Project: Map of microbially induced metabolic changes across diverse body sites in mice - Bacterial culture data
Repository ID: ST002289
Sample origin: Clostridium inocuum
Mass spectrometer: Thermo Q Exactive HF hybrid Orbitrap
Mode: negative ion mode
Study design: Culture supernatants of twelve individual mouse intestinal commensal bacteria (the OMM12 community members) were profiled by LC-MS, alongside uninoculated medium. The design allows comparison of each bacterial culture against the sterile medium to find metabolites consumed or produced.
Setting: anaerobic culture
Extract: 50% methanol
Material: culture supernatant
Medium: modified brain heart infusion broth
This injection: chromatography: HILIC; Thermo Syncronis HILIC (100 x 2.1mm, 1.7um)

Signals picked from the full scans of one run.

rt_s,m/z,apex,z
517,301.187,1.1e5,-
518,145.098,3.9e6,1
518,89.024,1.2e6,-
518,225.098,1.0e6,1
518,345.213,2.9e5,1
518,300.040,2.0e5,1
518,119.034,1.9e5,1
518,245.022,1.2e5,-
518,264.145,1.2e5,1
518,213.085,1.2e5,-
519,331.197,1.8e5,1
519,242.150,1.4e5,1
519,244.140,1.5e5,1
520,241.093,3.8e5,1
520,171.946,3.4e5,1
520,384.223,2.8e5,1
521,216.134,4.2e5,1
521,246.145,3.1e5,1
521,282.119,1.4e5,-
522,202.119,2.1e5,-
522,245.124,1.2e5,-
522,100.933,2.8e6,-
522,115.920,2.6e6,-
522,158.978,1.6e6,1
522,144.923,1.5e6,1
522,99.925,5.1e5,1
522,101.933,3.1e5,1
522,116.920,2.8e5,1
522,173.925,2.5e5,1
522,232.129,2.1e5,1
522,159.979,2.0e5,1
522,130.983,1.9e5,1
522,145.923,1.7e5,1
522,98.939,1.5e5,-
522,201.956,1.4e5,1
522,113.926,1.4e5,-
526,96.969,9.6e6,1
526,78.959,3.6e6,-
526,196.894,2.0e6,-
526,231.930,1.6e6,1
526,194.945,7.1e5,-
526,187.941,3.8e5,1
526,176.935,3.1e5,-
526,197.894,2.2e5,1
526,164.956,2.1e5,-
526,119.034,1.7e5,1
526,232.931,1.7e5,1
526,191.019,1.7e5,1
526,178.883,1.5e5,-
526,142.974,1.0e5,-
527,126.904,5.4e5,-
527,226.926,2.6e5,1
528,174.955,3.3e6,1
528,179.055,2.5e5,1
528,146.960,1.4e5,-
529,116.928,8.3e5,-
529,194.905,1.6e5,-
536,171.946,1.9e5,1
536,201.956,1.4e5,1
537,243.967,1.1e5,1
545,115.920,2.9e6,-
545,98.939,1.7e5,-
546,101.933,3.5e5,-
555,118.924,1.4e5,-
555,100.933,3.3e6,-
555,99.925,6.2e5,1
555,116.920,3.3e5,1
555,145.923,2.2e5,-
557,113.926,1.6e5,-
558,157.900,1.5e5,-
560,142.928,1.0e5,-
574,91.003,6.2e5,-
605,91.003,5.6e5,-
655,96.960,1.5e5,-
669,116.920,1.1e5,-
694,116.920,1.1e5,-
